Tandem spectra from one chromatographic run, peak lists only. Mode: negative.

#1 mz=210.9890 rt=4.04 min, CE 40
>10%: [61.988	81.953	124.007	126.003	201.072	202.079	203.087]
<10%: [63.993	86.943	102.042]

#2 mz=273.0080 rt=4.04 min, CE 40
>10%: [79.957	116.929	124.007	126.003	201.072	202.079	203.087]
<10%: [81.953]

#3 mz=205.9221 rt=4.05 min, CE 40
>10%: [79.957	119.976	124.008	201.072	202.079	203.087]
<10%: [99.926	114.088	114.950	141.960	162.861]

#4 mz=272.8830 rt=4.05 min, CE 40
>10%: [81.953	116.929	124.008	126.003	201.071	202.079	203.087]
<10%: [79.957	202.056	272.884]

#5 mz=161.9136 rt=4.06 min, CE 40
>10%: [79.931	97.737	115.921]

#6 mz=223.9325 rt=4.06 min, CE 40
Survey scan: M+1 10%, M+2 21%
>10%: [201.072	202.079	203.087]
<10%: [54.995	69.945	85.109	119.977	121.992	142.891]

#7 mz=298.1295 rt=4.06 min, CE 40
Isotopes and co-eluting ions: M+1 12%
>10%: [201.072	202.079	203.087]
<10%: [202.977	298.129]

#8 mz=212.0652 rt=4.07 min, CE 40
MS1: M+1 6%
>10%: [88.040	130.062	201.072	202.079	203.087]
<10%: [104.895	112.053	126.905]

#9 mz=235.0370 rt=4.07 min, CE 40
>10%: [59.014	124.008	201.072	202.079	203.087]
<10%: [55.963	55.974	115.138	131.972	168.989	202.977	203.053]

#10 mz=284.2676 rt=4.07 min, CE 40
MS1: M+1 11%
>10%: [88.040	201.071	202.079	203.087	284.269]
<10%: [89.044	116.030	246.228	254.811]

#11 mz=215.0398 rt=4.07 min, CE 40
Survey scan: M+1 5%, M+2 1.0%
>10%: [61.988	88.040	201.071	202.079	203.087]
<10%: [130.063	173.018]

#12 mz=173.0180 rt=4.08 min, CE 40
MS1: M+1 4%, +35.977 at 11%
>10%: [61.988	154.948]
<10%: [53.981	68.890]

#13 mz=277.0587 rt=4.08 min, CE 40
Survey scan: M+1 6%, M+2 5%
>10%: [124.008	201.072	202.079	203.087]
<10%: [125.010	194.187	219.082	241.832]

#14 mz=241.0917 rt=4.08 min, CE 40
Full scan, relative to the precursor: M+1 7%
>10%: [88.041	201.071	202.079	203.087]
<10%: [130.062	161.037	176.796	202.976	212.079	219.084]

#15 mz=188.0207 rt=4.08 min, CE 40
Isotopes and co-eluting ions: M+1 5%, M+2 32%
>10%: [69.536	72.152	88.041	89.381	130.062]

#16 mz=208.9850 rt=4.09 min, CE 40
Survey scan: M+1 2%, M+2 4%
>10%: [61.988	79.957	121.030	124.007	201.072	202.079	203.087]
<10%: [120.023	146.099	171.987	203.051]

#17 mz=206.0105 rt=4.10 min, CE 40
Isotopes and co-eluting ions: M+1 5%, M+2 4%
>10%: [79.958	124.008	201.071	202.079	203.087]
<10%: [202.053	202.103]

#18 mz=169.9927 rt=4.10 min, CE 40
>10%: [51.091	88.040]

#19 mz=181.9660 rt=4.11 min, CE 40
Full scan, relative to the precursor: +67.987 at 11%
>10%: [53.357	61.696	62.480	63.809	70.159	92.717	110.450	124.008	166.494]

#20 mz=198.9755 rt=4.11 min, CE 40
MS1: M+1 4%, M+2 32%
>10%: [56.186	63.121	72.397	73.083	111.774	117.599	126.996	134.600]

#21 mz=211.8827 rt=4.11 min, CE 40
>10%: [88.040	126.905	201.072	202.079	203.087]
<10%: [61.917	63.962	64.970	86.103	130.063]

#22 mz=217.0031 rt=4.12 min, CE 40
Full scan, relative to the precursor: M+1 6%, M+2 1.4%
>10%: [59.014	201.072	202.079	203.087]
<10%: [60.017	123.009	166.831	198.211]

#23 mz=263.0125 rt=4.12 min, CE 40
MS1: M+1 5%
>10%: [59.014	201.071	202.079	203.087]
<10%: [65.010	115.150	141.017	188.850	202.056]

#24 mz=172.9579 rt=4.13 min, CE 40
>10%: [59.014	79.007	80.266	112.779	138.664]

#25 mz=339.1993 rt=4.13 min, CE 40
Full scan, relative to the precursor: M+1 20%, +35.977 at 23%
>10%: [201.072	202.079	203.087	339.199]
<10%: [61.893	63.039	92.929	97.938	155.892	183.012	216.830	270.191]

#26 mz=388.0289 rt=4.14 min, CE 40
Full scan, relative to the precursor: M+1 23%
>10%: [201.071	202.079	203.087]
<10%: [59.014	77.908	141.017	142.021	184.949	201.997	291.890	333.378]

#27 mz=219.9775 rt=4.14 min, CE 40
>10%: [61.988	201.071	202.079	203.087]
<10%: [166.968	202.977]

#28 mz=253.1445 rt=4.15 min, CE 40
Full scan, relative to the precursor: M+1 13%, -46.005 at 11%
>10%: [201.072	202.079	203.087]
<10%: [228.797]

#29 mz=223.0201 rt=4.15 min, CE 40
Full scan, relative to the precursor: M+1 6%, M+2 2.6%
>10%: [201.072	202.079	203.087]
<10%: [55.059	59.014	60.017	76.007	98.114	99.003	202.976]

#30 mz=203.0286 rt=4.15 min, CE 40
>10%: [59.014	61.988	201.072]
<10%: [118.052	165.014	201.093]

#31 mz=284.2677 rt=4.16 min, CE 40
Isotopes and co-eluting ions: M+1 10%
>10%: [201.071	202.079	203.087	284.267]
<10%: [52.027	61.989	62.887	202.056	232.121]

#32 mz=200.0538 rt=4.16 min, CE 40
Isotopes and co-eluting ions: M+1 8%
>10%: [59.375	61.917	74.025	98.493	118.051	120.545]

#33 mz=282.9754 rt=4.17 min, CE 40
>10%: [201.072	202.079	203.087]
<10%: [59.014	118.970	203.051]

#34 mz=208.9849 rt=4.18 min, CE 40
>10%: [124.007	201.072	202.079	203.087]
<10%: [61.988	64.082	121.030	202.056]

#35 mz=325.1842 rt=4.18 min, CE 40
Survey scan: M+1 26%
>10%: [201.072	202.079	203.087	325.185]
<10%: [182.844	183.012	202.978	203.052]

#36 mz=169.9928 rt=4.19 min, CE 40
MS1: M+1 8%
>10%: [50.039	50.761	75.257	84.228	153.787]

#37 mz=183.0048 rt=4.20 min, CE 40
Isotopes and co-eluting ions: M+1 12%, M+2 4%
>10%: [69.713	88.184	158.946	160.871	183.005]

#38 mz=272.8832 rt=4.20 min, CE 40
>10%: [201.072	202.079	203.087]
<10%: [116.929	198.080]

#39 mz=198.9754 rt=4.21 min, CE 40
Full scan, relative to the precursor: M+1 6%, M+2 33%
>10%: [60.032	68.021	91.043]

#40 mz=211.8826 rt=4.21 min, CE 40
>10%: [126.905	201.072	202.079	203.087]
<10%: [63.963	64.971	110.944]

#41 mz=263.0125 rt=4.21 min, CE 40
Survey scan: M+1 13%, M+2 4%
>10%: [201.072	202.079	203.087]
<10%: [59.014]

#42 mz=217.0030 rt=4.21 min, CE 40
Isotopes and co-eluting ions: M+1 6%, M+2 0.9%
>10%: [59.014	201.071	202.079	203.087]
<10%: [60.017	202.056]

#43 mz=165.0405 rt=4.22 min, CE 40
>10%: [52.642	75.009	79.981	135.465	135.500]

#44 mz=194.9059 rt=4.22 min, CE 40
>10%: [61.706	77.245	85.132	140.512	171.303]

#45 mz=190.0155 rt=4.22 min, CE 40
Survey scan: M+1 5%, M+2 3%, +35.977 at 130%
>10%: [55.965	63.963	78.015	108.012]

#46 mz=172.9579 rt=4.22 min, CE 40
>10%: [108.991	153.764	156.945]

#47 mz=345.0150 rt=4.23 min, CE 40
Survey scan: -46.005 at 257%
>10%: [59.014	141.017	201.071	202.079	203.087]
<10%: [81.014	114.846	117.849	202.977	287.858	316.720]

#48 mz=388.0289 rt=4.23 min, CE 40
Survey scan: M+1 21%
>10%: [59.014	141.017	142.021	201.072	202.079	203.087]
<10%: [51.070	60.017	91.103	116.135]

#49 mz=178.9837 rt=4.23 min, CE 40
>10%: [87.009	123.111	161.046	178.984]

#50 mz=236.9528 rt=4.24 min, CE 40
>10%: [59.014	201.071	202.079	203.087]
<10%: [66.086	116.929	144.949]

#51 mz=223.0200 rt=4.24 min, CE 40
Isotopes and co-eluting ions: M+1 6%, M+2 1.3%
>10%: [59.014	60.017	142.021	201.072	202.079	203.087]
<10%: [109.871	141.017	152.162	203.053]

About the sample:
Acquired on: Thermo Orbitrap Exploris 120
Run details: method: QC scan range m/z 150-400; run type: pooled QC; material: Colon; chromatography: HILIC; Atlantis Premier BEH Z-HILIC Column (2.1 × 100 mm, 1.7 μm)
Study: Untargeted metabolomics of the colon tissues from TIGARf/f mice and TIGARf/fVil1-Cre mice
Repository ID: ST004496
